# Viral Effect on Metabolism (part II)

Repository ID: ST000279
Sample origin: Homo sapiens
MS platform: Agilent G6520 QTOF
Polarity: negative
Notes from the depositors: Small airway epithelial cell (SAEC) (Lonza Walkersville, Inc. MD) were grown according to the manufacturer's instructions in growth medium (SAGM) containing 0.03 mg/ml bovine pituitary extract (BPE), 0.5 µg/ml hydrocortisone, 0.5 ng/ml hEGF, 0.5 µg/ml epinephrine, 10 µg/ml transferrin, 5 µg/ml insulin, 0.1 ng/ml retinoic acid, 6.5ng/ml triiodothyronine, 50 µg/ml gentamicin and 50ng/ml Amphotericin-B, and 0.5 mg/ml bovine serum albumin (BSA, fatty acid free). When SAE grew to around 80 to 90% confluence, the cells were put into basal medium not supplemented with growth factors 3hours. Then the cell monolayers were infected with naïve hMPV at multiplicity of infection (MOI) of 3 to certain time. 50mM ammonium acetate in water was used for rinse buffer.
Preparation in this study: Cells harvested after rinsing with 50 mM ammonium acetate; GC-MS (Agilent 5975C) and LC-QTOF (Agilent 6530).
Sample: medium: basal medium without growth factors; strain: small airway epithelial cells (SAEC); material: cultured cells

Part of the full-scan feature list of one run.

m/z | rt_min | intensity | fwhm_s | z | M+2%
261.127 | 30.27 | 1.7e3 | 38 | - | -
489.300 | 30.29 | 1.3e3 | 6 | - | -
307.012 | 30.32 | 2.0e3 | 18 | - | -
195.037 | 30.32 | 1.5e3 | 20 | - | -
307.015 | 30.34 | 2.5e3 | 7 | - | -
457.107 | 30.34 | 1.2e3 | 16 | - | -
609.359 | 30.36 | 1.5e3 | 16 | - | -
435.268 | 30.36 | 1.4e3 | 15 | - | -
234.050 | 30.36 | 1.4e3 | 28 | - | -
420.244 | 30.36 | 1.2e3 | 19 | - | -
326.020 | 30.36 | 1.1e3 | 11 | - | -
311.171 | 30.37 | 1.9e3 | 39 | - | -
462.281 | 30.37 | 1.4e3 | 66 | - | -
366.154 | 30.37 | 1.2e3 | 11 | - | -
263.103 | 30.39 | 1.9e3 | 95 | - | -
347.087 | 30.39 | 1.3e3 | 27 | - | -
195.042 | 30.41 | 1.6e3 | 25 | - | -
443.090 | 30.41 | 1.5e3 | 41 | - | -
183.008 | 30.41 | 1.1e3 | 35 | - | -
347.012 | 30.42 | 1.2e3 | 64 | - | -
365.245 | 30.44 | 1.3e3 | 14 | - | -
250.032 | 30.44 | 1.1e3 | 6 | - | -
301.071 | 30.44 | 1.1e3 | 30 | - | -
446.271 | 30.46 | 1.3e3 | 15 | - | -
367.079 | 30.47 | 1.1e3 | 5 | - | -
194.985 | 30.49 | 1.4e3 | 24 | - | -
489.296 | 30.49 | 1.4e3 | 9 | - | -
191.021 | 30.49 | 1.2e3 | 17 | - | -
210.923 | 30.51 | 1.5e3 | 22 | - | -
446.278 | 30.51 | 1.3e3 | 12 | - | -
590.347 | 30.51 | 1.3e3 | 15 | - | -
352.857 | 30.51 | 1.1e3 | 79 | - | -
248.051 | 30.52 | 1.9e3 | 83 | - | -
235.044 | 30.54 | 1.9e3 | 115 | - | -
255.024 | 30.54 | 1.7e3 | 33 | - | -
474.270 | 30.54 | 1.2e3 | 7 | - | -
344.997 | 30.56 | 2.1e3 | 30 | - | -
304.170 | 30.56 | 1.7e3 | 54 | - | -
435.276 | 30.56 | 1.7e3 | 17 | - | -
119.137 | 30.56 | 1.2e3 | 9 | - | -
